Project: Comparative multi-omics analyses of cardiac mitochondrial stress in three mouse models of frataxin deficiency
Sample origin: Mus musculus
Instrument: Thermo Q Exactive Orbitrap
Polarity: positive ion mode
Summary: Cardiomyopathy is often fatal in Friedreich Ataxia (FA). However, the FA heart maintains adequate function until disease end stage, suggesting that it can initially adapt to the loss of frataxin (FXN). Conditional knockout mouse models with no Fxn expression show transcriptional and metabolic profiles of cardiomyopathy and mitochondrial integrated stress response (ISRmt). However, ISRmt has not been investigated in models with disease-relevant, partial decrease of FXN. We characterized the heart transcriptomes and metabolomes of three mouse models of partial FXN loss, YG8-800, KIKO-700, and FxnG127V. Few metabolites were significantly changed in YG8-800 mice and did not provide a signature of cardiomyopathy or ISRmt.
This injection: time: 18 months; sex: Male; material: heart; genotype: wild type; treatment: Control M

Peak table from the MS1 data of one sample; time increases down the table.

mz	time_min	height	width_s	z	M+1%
466.062	12.18	5.1e4	9	-	-
261.119	12.18	4.9e4	11	-	-
209.021	12.18	4.8e4	10	-	-
375.044	12.18	4.6e4	9	-	-
564.099	12.20	5.9e4	6	-	-
429.104	12.20	5.3e4	8	-	-
559.106	12.20	4.5e4	11	-	-
285.121	12.20	4.4e4	24	-	-
112.087	12.20	3.2e4	8	-	-
445.061	12.22	1.0e5	13	-	-
519.128	12.22	5.0e4	13	-	-
347.025	12.22	4.4e4	14	-	-
227.223	12.24	1.8e5	47	-	-
600.051	12.24	1.1e5	13	-	-
536.079	12.24	8.8e4	11	-	-
260.197	12.24	8.7e4	20	-	-
194.033	12.24	7.9e4	13	-	-
634.115	12.24	7.2e4	9	-	-
290.020	12.24	5.7e4	10	-	-
622.034	12.24	4.8e4	16	-	-
132.072	12.24	3.9e4	138	-	-
516.083	12.24	3.3e4	6	-	-
234.025	12.26	2.9e5	14	-	-
213.040	12.26	2.1e5	13	-	-
216.014	12.26	1.2e5	15	-	-
342.070	12.26	1.1e5	14	-	-
133.105	12.26	4.4e4	326	-	-
155.118	12.26	3.9e4	233	-	-
195.017	12.28	1.3e5	14	-	-
183.062	12.28	5.3e4	61	-	-
150.058	12.28	4.6e4	136	-	-
132.073	12.28	4.0e4	19	-	-
122.078	12.28	3.8e4	18	-	-
122.086	12.28	3.8e4	5	-	-
132.082	12.28	3.7e4	11	-	-
165.006	12.28	3.3e4	8	-	-
155.045	12.28	3.1e4	339	-	-
423.131	12.30	1.8e5	11	-	-
468.126	12.30	1.7e5	13	-	-
322.074	12.30	8.8e4	14	-	-
661.056	12.30	8.8e4	13	-	-
850.109	12.30	8.1e4	10	-	-
752.073	12.30	4.9e4	11	-	-
114.070	12.30	4.8e4	30	-	-
210.076	12.30	3.9e4	16	-	-
780.093	12.30	3.5e4	11	-	-
207.078	12.30	3.2e4	28	-	-
107.007	12.30	3.1e4	9	-	-
510.028	12.32	1.4e5	15	1	22
615.155	12.32	1.3e5	14	1	29
569.056	12.32	1.3e5	20	-	-
278.087	12.32	9.7e4	13	-	-
262.051	12.32	9.5e4	16	-	-
337.172	12.32	5.7e4	20	-	-
194.048	12.32	5.0e4	11	-	-
732.078	12.32	3.6e4	9	-	-
855.067	12.34	3.4e5	11	1	24
159.113	12.34	2.4e5	159	-	-
877.048	12.34	6.9e4	13	-	-
819.125	12.34	6.0e4	9	-	-
287.100	12.34	5.6e4	11	-	-
507.010	12.34	4.8e4	14	-	-
452.085	12.34	4.3e4	10	-	-
327.029	12.34	3.7e4	10	-	-
212.085	12.34	3.4e4	44	-	-
259.190	12.34	3.3e4	324	-	-
181.061	12.34	3.1e4	76	-	-
245.042	12.36	2.9e5	16	-	-
389.132	12.36	1.8e5	20	-	-
491.033	12.36	1.4e5	15	1	26
684.120	12.36	1.1e5	13	-	-
338.076	12.36	6.9e4	13	-	-
526.005	12.36	3.4e4	14	-	-
668.079	12.39	7.1e4	11	-	-
158.165	12.41	5.6e4	24	-	-
262.069	12.41	5.1e4	19	-	-
625.116	12.43	3.9e5	14	1	22
333.169	12.43	7.0e4	19	-	-
243.045	12.43	7.0e4	15	-	-
323.109	12.43	6.0e4	15	-	-
309.166	12.43	3.8e4	11	-	-
195.044	12.43	3.7e4	11	-	-
190.050	12.43	3.3e4	16	-	-
422.036	12.45	1.1e5	15	-	-
233.150	12.45	9.4e4	11	-	-
263.029	12.45	6.1e4	56	-	-
472.001	12.45	5.2e4	15	-	-
72.081	12.45	5.2e4	362	-	-
166.053	12.45	3.6e4	9	-	-
335.074	12.47	2.2e5	14	-	-
205.155	12.47	1.7e5	9	-	-
630.072	12.47	1.5e5	15	1	20
405.009	12.47	7.4e4	15	-	-
469.050	12.47	7.4e4	14	-	-
874.097	12.47	7.2e4	13	-	-
248.087	12.47	4.0e4	16	-	-
250.092	12.49	1.5e5	15	-	-
484.277	12.49	1.3e5	11	1	21
776.084	12.49	9.3e4	15	1	29
177.102	12.49	6.4e4	106	-	-
122.086	12.49	3.4e4	23	-	-
132.082	12.49	3.3e4	16	-	-
207.124	12.49	3.3e4	190	-	-
795.115	12.51	3.8e4	8	-	-
469.106	12.53	3.4e4	10	-	-
371.036	12.55	2.9e5	11	1	14
144.066	12.55	2.5e5	19	-	-
487.117	12.55	1.6e5	13	1	18
168.066	12.55	1.4e5	19	-	-
428.048	12.55	9.4e4	14	-	-
260.011	12.55	7.8e4	47	-	-
226.038	12.55	7.0e4	9	-	-
706.066	12.55	6.7e4	8	-	-
697.102	12.55	4.3e4	9	-	-
142.050	12.55	4.1e4	350	-	-
126.055	12.57	2.6e5	406	-	-
247.094	12.57	2.3e5	19	-	-
364.100	12.57	1.7e5	11	-	-
195.003	12.57	1.3e5	18	-	-
346.041	12.57	1.1e5	18	-	-
279.072	12.57	8.1e4	28	-	-
164.008	12.57	7.0e4	16	-	-
490.074	12.57	6.4e4	10	-	-
247.048	12.57	5.9e4	26	-	-
447.033	12.57	5.5e4	9	-	-
344.085	12.57	4.7e4	10	-	-
330.130	12.57	3.7e4	7	-	-
645.958	12.57	3.4e4	6	-	-
178.072	12.57	3.2e4	42	-	-
191.066	12.60	3.9e5	11	-	-
430.862	12.60	1.5e5	19	-	-
221.077	12.60	8.3e4	13	-	-
401.061	12.60	7.5e4	11	-	-
253.008	12.60	6.9e4	11	-	-
227.100	12.60	6.6e4	11	-	-
83.063	12.60	4.2e4	15	-	-
526.014	12.60	3.4e4	9	-	-
768.123	12.60	3.2e4	13	-	-
300.084	12.62	1.5e5	11	-	-
438.843	12.62	1.5e5	14	-	-
433.887	12.62	1.3e5	14	-	-
371.057	12.62	1.1e5	13	-	-
231.027	12.62	5.5e4	10	-	-
528.839	12.62	5.5e4	15	-	-
221.021	12.62	4.3e4	11	-	-
248.053	12.62	4.2e4	10	-	-
213.016	12.62	4.1e4	13	-	-
97.028	12.62	3.9e4	30	-	-
400.901	12.62	3.8e4	11	-	-
203.007	12.62	3.8e4	51	-	-
235.129	12.62	3.7e4	15	-	-
214.099	12.62	3.4e4	24	-	-
116.034	12.62	3.1e4	7	-	-
416.860	12.64	2.2e5	14	-	-
373.912	12.64	1.4e5	43	-	-
180.087	12.64	1.0e5	24	-	-
336.894	12.64	9.8e4	16	-	-
202.108	12.64	8.2e4	14	-	-
353.921	12.64	4.1e4	14	-	-
270.064	12.64	3.4e4	13	-	-
161.993	12.64	3.0e4	9	-	-
140.011	12.66	2.9e5	27	-	-
146.980	12.66	1.9e5	30	-	-
146.027	12.66	1.2e5	13	-	-
196.961	12.66	8.8e4	11	-	-
137.059	12.66	6.2e4	286	-	-
276.108	12.68	2.2e5	19	1	17
116.011	12.68	1.5e5	15	-	-
98.984	12.68	1.5e5	27	-	-
239.139	12.68	1.3e5	60	-	-
123.044	12.68	7.6e4	13	-	-
241.155	12.68	4.8e4	142	-	-
218.943	12.68	4.1e4	11	-	-
460.824	12.68	4.0e4	11	-	-
414.897	12.68	3.2e4	11	-	-
120.966	12.68	3.1e4	13	-	-
333.086	12.68	3.0e4	21	-	-
414.884	12.70	1.5e5	18	-	-
357.934	12.70	9.0e4	43	-	-
358.876	12.70	3.6e4	41	-	-
210.076	12.70	3.0e4	294	-	-
224.032	12.72	1.0e5	11	-	-
207.005	12.74	4.0e5	13	-	-
416.873	12.74	1.5e5	34	-	-
263.053	12.74	1.5e5	14	-	-
242.042	12.74	1.2e5	13	-	-
206.066	12.74	9.3e4	15	-	-
688.067	12.74	8.3e4	24	-	-
478.960	12.74	5.4e4	20	-	-
382.960	12.74	5.2e4	10	-	-
265.008	12.74	4.7e4	10	-	-
522.203	12.74	4.5e4	11	-	-
470.144	12.74	3.8e4	11	-	-
178.036	12.74	3.2e4	304	-	-
288.084	12.74	3.2e4	8	-	-
517.120	12.74	3.2e4	18	-	-
220.082	12.74	3.1e4	15	-	-
340.081	12.74	3.0e4	36	-	-
260.053	12.76	2.7e5	19	1	10
298.993	12.76	8.8e4	18	-	-
402.056	12.76	8.1e4	23	-	-
710.049	12.76	5.0e4	24	-	-
485.046	12.76	4.6e4	8	-	-
566.995	12.76	3.7e4	11	-	-
285.034	12.76	3.5e4	10	-	-
81.034	12.76	3.1e4	11	-	-
684.256	12.78	1.6e5	14	1	26
305.001	12.78	1.3e5	24	-	-
166.050	12.78	6.9e4	54	-	-
183.077	12.78	3.1e4	49	-	-
545.013	12.78	3.1e4	11	-	-
140.107	12.78	3.1e4	286	-	-
225.016	12.81	2.8e5	19	-	-
262.140	12.81	2.1e5	15	-	-
503.057	12.81	1.1e5	11	-	-
262.092	12.81	3.2e4	10	-	-
408.091	12.81	3.0e4	9	-	-
306.095	12.83	1.7e5	17	-	-
689.212	12.83	8.0e4	14	-	-
494.938	12.83	7.0e4	22	-	-
130.123	12.83	3.6e4	320	-	-
266.087	12.83	3.0e4	13	-	-
266.042	12.85	8.6e4	15	-	-
127.039	12.85	8.6e4	17	-	-
304.162	12.85	6.3e4	14	-	-
284.053	12.85	5.3e4	15	-	-
266.160	12.85	3.7e4	31	-	-
521.067	12.87	4.3e5	13	1	13
543.049	12.87	2.7e5	15	1	18
145.050	12.87	4.4e4	24	-	-
631.150	12.89	3.6e5	14	1	26
322.090	12.89	1.4e5	13	-	-
565.031	12.89	7.5e4	17	-	-
276.155	12.91	1.1e5	13	-	-
290.146	12.91	7.7e4	13	-	-
269.116	12.91	4.5e4	10	-	-
191.103	12.91	3.2e4	12	-	-
402.978	12.93	1.6e5	21	-	-
653.132	12.93	7.5e4	13	-	-
305.080	12.93	5.5e4	13	-	-
578.927	12.93	4.2e4	15	-	-
221.150	12.95	9.3e4	16	-	-
219.005	12.95	4.9e4	13	-	-
716.181	12.95	3.5e4	14	-	-
273.037	12.98	6.7e4	16	-	-
132.082	12.98	3.2e4	39	-	-
313.029	13.02	4.5e4	14	-	-
360.140	13.02	3.8e4	21	-	-
760.221	13.02	3.3e4	167	-	-
262.907	13.09	1.4e5	16	-	-
427.095	13.09	1.3e5	13	-	-
218.984	13.09	1.0e5	49	-	-
316.961	13.09	9.9e4	49	-	-
330.073	13.09	6.8e4	36	-	-
243.074	13.09	6.5e4	26	-	-
279.005	13.09	5.4e4	50	-	-
438.855	13.09	4.5e4	18	-	-
297.917	13.09	4.3e4	21	-	-
436.866	13.09	4.1e4	18	-	-
360.884	13.09	3.6e4	13	-	-
275.935	13.09	3.3e4	46	-	-
382.866	13.09	3.2e4	9	-	-
151.626	13.11	1.6e5	12	2	17
183.975	13.11	1.0e5	21	-	-
300.984	13.11	6.2e4	46	-	-
452.844	13.11	5.0e4	22	-	-
460.837	13.11	4.9e4	16	-	-
380.858	13.11	3.6e4	12	-	-
148.004	13.11	3.2e4	19	-	-
332.074	13.11	3.1e4	12	-	-
142.948	13.13	3.2e5	19	-	-
194.103	13.13	2.3e5	46	1	9
240.925	13.13	1.2e5	18	-	-
160.076	13.13	1.2e5	107	-	-
164.930	13.13	5.9e4	14	-	-
395.894	13.13	4.4e4	19	-	-
132.081	13.13	3.3e4	40	-	-
338.902	13.13	3.2e4	37	-	-
379.916	13.15	4.3e4	18	-	-
301.152	13.17	2.8e5	21	1	11
190.098	13.17	8.3e4	77	-	-
178.993	13.21	6.1e4	12	-	-
311.979	13.21	3.8e4	9	-	-
255.029	13.21	3.7e4	12	-	-
296.001	13.21	3.3e4	12	-	-
386.047	13.24	2.0e5	12	-	-
204.148	13.24	3.1e4	14	-	-
152.057	13.26	2.0e5	18	-	-
402.978	13.28	1.3e5	10	-	-
305.001	13.28	1.1e5	27	-	-
589.045	13.28	1.0e5	15	-	-
494.938	13.28	5.0e4	13	-	-
366.097	13.30	5.8e4	14	-	-
298.993	13.30	5.3e4	19	-	-
624.096	13.32	1.8e5	10	1	19
322.090	13.32	9.4e4	13	-	-
565.031	13.32	7.9e4	18	-	-
646.078	13.32	7.9e4	11	-	-
849.075	13.32	5.8e4	13	-	-
158.118	13.32	3.9e4	354	-	-
437.988	13.32	3.5e4	17	-	-
688.067	13.32	3.4e4	15	-	-
402.056	13.32	3.0e4	13	-	-
543.049	13.34	4.2e5	14	1	14
98.984	13.36	2.3e5	14	-	-
306.095	13.36	1.1e5	15	-	-
109.029	13.36	8.1e4	17	-	-
827.093	13.36	6.5e4	13	-	-
423.040	13.36	3.6e4	28	-	-
140.011	13.38	3.8e5	15	-	-
284.053	13.38	3.0e5	14	1	9
260.053	13.38	2.2e5	14	-	-
266.043	13.38	1.9e5	14	-	-
781.097	13.38	1.2e5	10	-	-
665.040	13.38	9.3e4	17	-	-
242.042	13.38	7.9e4	14	-	-
803.079	13.38	7.6e4	11	-	-
340.011	13.38	6.5e4	17	-	-
536.166	13.38	4.5e4	206	-	-
364.100	13.38	4.3e4	13	-	-
825.061	13.38	3.4e4	10	-	-
324.033	13.38	3.4e4	13	-	-
768.033	13.41	2.6e5	14	1	19
529.971	13.41	1.3e5	15	-	-
538.083	13.41	9.5e4	14	-	-
503.057	13.41	8.3e4	13	-	-
359.085	13.41	7.9e4	15	-	-
302.064	13.41	5.6e4	13	-	-
589.993	13.41	3.6e4	18	-	-
248.032	13.41	3.2e4	14	-	-
567.062	13.41	3.2e4	13	-	-
559.013	13.41	3.2e4	13	-	-
195.032	13.43	4.9e4	54	-	-
333.058	13.45	4.8e4	19	-	-
160.061	13.45	4.5e4	14	-	-
351.069	13.45	4.1e4	13	-	-
345.016	13.45	4.1e4	17	-	-
570.999	13.47	4.0e5	23	1	26
206.078	13.47	3.7e5	279	-	-
166.051	13.47	6.1e4	90	-	-
173.071	13.47	5.2e4	91	-	-
530.971	13.47	4.9e4	19	-	-
422.036	13.51	3.5e5	27	-	-
790.013	13.51	9.6e4	15	-	-
554.122	13.51	3.6e4	9	-	-
185.021	13.51	3.3e4	271	-	-
744.083	13.53	2.3e5	14	1	27
277.103	13.53	1.0e5	13	-	-
627.950	13.53	8.7e4	23	-	-
586.977	13.53	5.8e4	26	-	-
309.166	13.53	3.9e4	33	-	-
333.169	13.53	3.5e4	66	-	-
531.971	13.53	3.2e4	15	-	-
318.059	13.55	5.8e4	22	-	-
255.098	13.58	1.9e5	41	-	-
525.030	13.58	1.8e5	23	-	-
416.374	13.58	6.5e4	256	-	-
199.039	13.58	5.7e4	257	-	-
547.000	13.58	5.3e4	32	-	-
284.197	13.58	4.8e4	53	-	-
141.102	13.58	4.1e4	370	-	-
191.082	13.58	4.0e4	358	-	-
302.054	13.58	3.2e4	12	-	-
114.070	13.58	3.0e4	12	-	-
124.024	13.58	3.0e4	250	-	-
119.090	13.60	1.4e5	356	-	-
426.992	13.60	5.8e4	14	-	-
725.926	13.60	3.5e4	17	-	-
410.086	13.60	3.0e4	8	-	-
529.987	13.62	2.9e5	21	1	11
340.081	13.62	2.2e5	21	-	-
185.129	13.62	1.4e5	17	-	-
208.075	13.62	5.8e4	131	-	-
214.647	13.62	4.7e4	15	-	-
566.079	13.62	4.6e4	13	-	-
643.928	13.62	3.3e4	14	-	-
551.968	13.62	3.3e4	8	-	-
649.930	13.62	3.2e4	15	-	-
320.109	13.62	3.1e4	8	-	-
223.058	13.64	5.9e4	201	-	-
450.019	13.64	4.3e4	18	-	-
362.063	13.64	3.7e4	12	-	-
228.171	13.64	3.6e4	27	-	-
259.961	13.64	3.5e4	18	-	-
551.952	13.64	3.3e4	19	-	-
240.925	13.64	3.2e4	13	-	-
330.073	13.64	3.2e4	15	-	-
189.149	13.66	5.4e4	19	-	-
262.907	13.66	5.4e4	12	-	-
685.204	13.66	3.2e4	74	-	-
252.993	13.68	3.7e4	10	-	-
176.038	13.71	6.8e4	14	-	-
209.129	13.71	6.7e4	22	-	-
290.098	13.71	4.5e4	19	-	-
126.091	13.71	4.0e4	356	-	-
189.168	13.73	6.7e4	9	-	-
263.087	13.75	1.2e5	14	-	-
218.150	13.75	9.3e4	22	-	-
274.014	13.75	6.6e4	17	-	-
180.087	13.77	2.6e5	34	-	-
